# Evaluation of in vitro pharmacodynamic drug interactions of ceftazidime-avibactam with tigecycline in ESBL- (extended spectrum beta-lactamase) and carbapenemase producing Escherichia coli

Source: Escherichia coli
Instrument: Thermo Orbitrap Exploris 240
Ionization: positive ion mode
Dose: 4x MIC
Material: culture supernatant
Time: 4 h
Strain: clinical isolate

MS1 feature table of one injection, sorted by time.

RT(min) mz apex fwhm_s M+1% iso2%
0.80 279.2317 5.4e5 7 - -
0.81 340.2229 5.8e6 5 18 8
0.81 370.2698 4.9e6 3 19 -
0.81 327.1912 1.7e6 5 - -
0.81 341.2069 1.0e6 4 - -
0.81 398.2284 9.5e5 3 - -
0.81 226.1800 7.9e5 8 - -
0.81 330.2636 7.4e5 4 - -
0.81 344.2424 6.6e5 6 - -
0.81 172.1331 5.5e5 5 - -
0.81 328.2480 5.4e5 4 - -
0.81 308.2219 5.4e5 6 - -
0.83 227.1753 6.0e6 6 14 -
0.83 356.2542 4.6e6 3 - -
0.83 305.1857 3.9e6 4 16 -
0.83 297.2171 3.0e6 4 - -
0.83 368.2542 2.8e6 3 - -
0.83 354.2385 2.6e6 5 24 -
0.83 158.1174 2.4e6 6 - -
0.83 261.1596 1.9e6 4 - -
0.83 301.2119 1.7e6 4 - -
0.83 331.2010 1.6e6 4 - -
0.83 358.3677 1.3e6 3 - -
0.83 181.1334 1.1e6 4 - -
0.83 402.2383 1.0e6 3 - -
0.83 489.2704 7.2e5 4 - -
0.83 469.2638 6.7e5 5 - -
0.83 352.2224 5.7e5 6 - -
0.83 315.1911 5.4e5 6 - -
0.85 471.2444 6.3e6 3 22 -
0.85 489.3066 4.0e6 4 - -
0.85 213.1596 3.8e6 5 - -
0.85 392.2541 3.2e6 4 - -
0.85 473.2754 1.9e6 4 - -
0.85 274.2738 1.9e6 4 - -
0.85 505.3017 1.7e6 4 - -
0.85 558.3277 1.6e6 5 - -
0.85 346.2603 1.4e6 5 - -
0.85 324.1916 1.3e6 12 - -
0.85 288.2894 1.3e6 3 - -
0.85 432.2801 1.1e6 3 - -
0.85 425.2756 1.1e6 5 - -
0.85 291.1700 1.0e6 12 - -
0.85 344.2177 9.3e5 6 - -
0.85 230.2476 8.9e5 3 - -
0.85 228.4166 7.3e5 14 - -
0.85 287.1962 6.9e5 9 - -
0.85 381.2148 6.3e5 7 - -
0.85 386.2286 6.3e5 5 - -
0.85 476.3061 6.2e5 5 - -
0.85 358.2333 6.1e5 4 - -
0.85 402.2220 6.0e5 6 - -
0.85 507.2807 5.9e5 4 - -
0.85 481.2626 5.8e5 6 - -
0.85 446.3044 5.4e5 7 - -
0.86 343.2054 6.5e6 11 - -
0.86 245.1283 6.3e6 9 - -
0.86 257.1858 3.0e6 12 - -
0.86 471.2808 2.3e6 5 - -
0.86 423.2600 1.4e6 7 - -
0.86 498.3027 1.4e6 4 - -
0.86 457.2653 1.3e6 5 - -
0.86 390.2021 1.1e6 10 - -
0.86 442.2658 9.4e5 4 - -
0.86 417.2166 8.4e5 7 - -
0.86 553.3325 8.2e5 5 - -
0.86 582.3245 7.9e5 4 - -
0.86 612.3342 7.5e5 4 - -
0.86 529.2975 5.9e5 3 - -
0.86 406.1969 5.3e5 10 - -
0.88 429.2705 1.1e6 8 - -
0.88 553.8007 1.1e6 5 51 -
0.88 511.2869 9.4e5 6 - -
0.89 303.2137 1.3e6 7 - -
0.91 527.2819 1.0e6 7 25 -
0.91 376.2552 9.7e5 6 - -
0.92 118.0861 5.3e6 26 7 -
0.92 497.2714 3.0e6 7 22 -
0.92 227.1389 2.8e6 15 14 -
0.92 191.1541 2.6e6 10 18 -
0.92 411.2599 2.0e6 15 21 -
0.92 374.2283 1.6e6 17 - -
0.92 364.1839 1.3e6 7 - -
0.92 440.2500 9.4e5 11 27 -
0.92 378.2133 8.1e5 17 - -
0.92 433.2422 6.8e5 6 - -
0.92 243.1491 6.7e5 12 - -
0.92 179.1541 6.6e5 11 - -
0.92 397.2443 5.5e5 12 - -
0.92 571.4170 4.9e5 7 - -
0.94 132.1017 6.3e6 41 - -
0.94 415.2549 3.6e6 12 19 -
0.94 463.2887 2.9e6 8 23 -
0.94 479.2625 1.4e6 10 29 -
0.94 371.2286 1.3e6 14 - -
0.94 213.1232 1.2e6 21 - -
0.94 437.2362 6.7e5 8 - -
0.94 380.1581 6.4e5 6 - -
0.94 519.2534 6.1e5 6 - -
0.94 165.1385 5.8e5 10 - -
0.94 657.4169 5.7e5 11 - -
0.94 261.1268 5.7e5 11 - -
0.94 344.2082 4.9e5 9 - -
0.95 255.1701 2.6e6 12 14 -
0.95 479.2972 1.8e6 14 31 -
0.95 270.1923 1.6e6 15 13 -
0.95 321.1807 1.1e6 7 - -
0.95 360.1915 1.0e6 22 27 -
0.95 302.2072 5.0e5 18 - -
0.95 383.2134 5.0e5 17 - -
0.97 366.2360 6.2e6 11 17 -
0.97 243.1338 4.2e6 6 13 -
0.97 376.1864 2.9e6 7 19 -
0.97 485.2602 2.7e6 4 - -
0.97 374.1742 2.5e6 10 - -
0.97 261.1230 1.8e6 13 - -
0.97 584.3282 1.8e6 4 - -
0.97 340.1864 1.5e6 6 - -
0.97 259.1650 1.4e6 11 - -
0.97 360.1583 1.2e6 6 - -
0.97 328.1865 9.5e5 6 - -
0.97 151.1228 9.1e5 17 - -
0.97 225.1232 8.8e5 15 - -
0.97 675.4643 5.0e5 9 - -
0.98 449.2732 8.7e5 11 - -
0.98 183.1126 7.1e5 16 - -
0.98 189.1020 7.1e5 6 - -
0.98 584.3645 6.9e5 6 - -
0.98 443.2497 6.7e5 13 - -
0.98 333.2213 6.3e5 18 - -
0.98 343.2354 5.7e5 8 - -
0.98 178.0684 5.4e5 8 - -
0.98 243.1894 5.3e5 19 - -
1.00 683.4692 3.5e6 5 44 -
1.00 586.3803 2.8e6 9 35 -
1.00 376.2226 2.6e6 7 - -
1.00 471.2446 2.4e6 6 - -
1.00 183.0915 2.2e6 39 14 -
1.00 709.4825 2.2e6 6 36 -
1.00 364.2203 1.6e6 11 29 -
1.00 780.5214 1.2e6 6 42 -
1.00 316.1289 1.2e6 8 26 -
1.00 247.1110 9.0e5 11 - -
1.00 585.4328 7.6e5 7 - -
1.00 756.5222 7.4e5 13 - -
1.00 201.1232 7.0e5 19 - -
1.00 804.5198 5.8e5 7 - -
1.00 414.2345 5.7e5 16 - -
1.00 345.2511 5.5e5 7 - -
1.00 600.3957 5.3e5 12 - -
1.00 719.4695 5.1e5 6 - -
1.02 588.4323 4.9e6 6 37 -
1.02 659.4696 3.9e6 10 32 8
1.02 655.4379 3.8e6 6 41 -
1.02 289.1543 3.8e6 5 14 -
1.02 382.2100 3.5e6 11 - -
1.02 72.0806 2.5e6 35 - -
1.02 330.2384 2.5e6 6 21 -
1.02 461.2730 2.2e6 11 22 -
1.02 181.0970 2.1e6 24 - -
1.02 754.5058 1.7e6 6 - -
1.02 693.4513 1.5e6 5 48 -
1.02 707.4666 1.4e6 6 37 -
1.02 505.3017 1.3e6 6 - -
1.02 380.1942 1.3e6 9 - -
1.02 185.1647 1.3e6 8 - -
1.02 492.2895 1.3e6 4 - -
1.02 489.2737 1.2e6 18 37 -
1.02 766.5059 1.1e6 5 31 -
1.02 477.2468 9.7e5 13 - -
1.02 445.3017 9.1e5 6 - -
1.02 183.1490 7.8e5 9 - -
1.02 169.1334 7.5e5 5 - -
1.02 740.4904 7.4e5 6 39 -
1.02 169.0970 6.9e5 19 - -
1.02 329.2199 6.7e5 8 - -
1.02 408.2492 6.7e5 6 - -
1.02 622.4166 6.6e5 4 - -
1.02 172.0967 6.2e5 22 - -
1.02 300.1551 6.1e5 8 - -
1.02 620.3643 6.1e5 11 - -
1.02 295.1108 6.0e5 5 - -
1.02 574.4168 5.8e5 7 - -
1.02 659.4327 5.7e5 7 - -
1.02 465.2469 5.0e5 10 - -
1.03 326.2071 4.0e6 19 20 12
1.03 643.4380 4.0e6 7 36 -
1.03 199.1075 3.9e6 19 - -
1.03 657.4539 3.7e6 10 32 -
1.03 242.1861 3.7e6 22 - -
1.03 332.2177 3.6e6 19 - -
1.03 360.2126 2.7e6 13 19 -
1.03 394.2333 2.5e6 6 22 -
1.03 350.2046 2.1e6 12 - -
1.03 560.4011 1.7e6 12 33 -
1.03 318.2020 1.5e6 13 - -
1.03 532.3100 1.5e6 10 26 -
1.03 681.4512 1.4e6 10 33 -
1.03 572.4010 1.3e6 16 - -
1.03 366.1787 1.3e6 14 - -
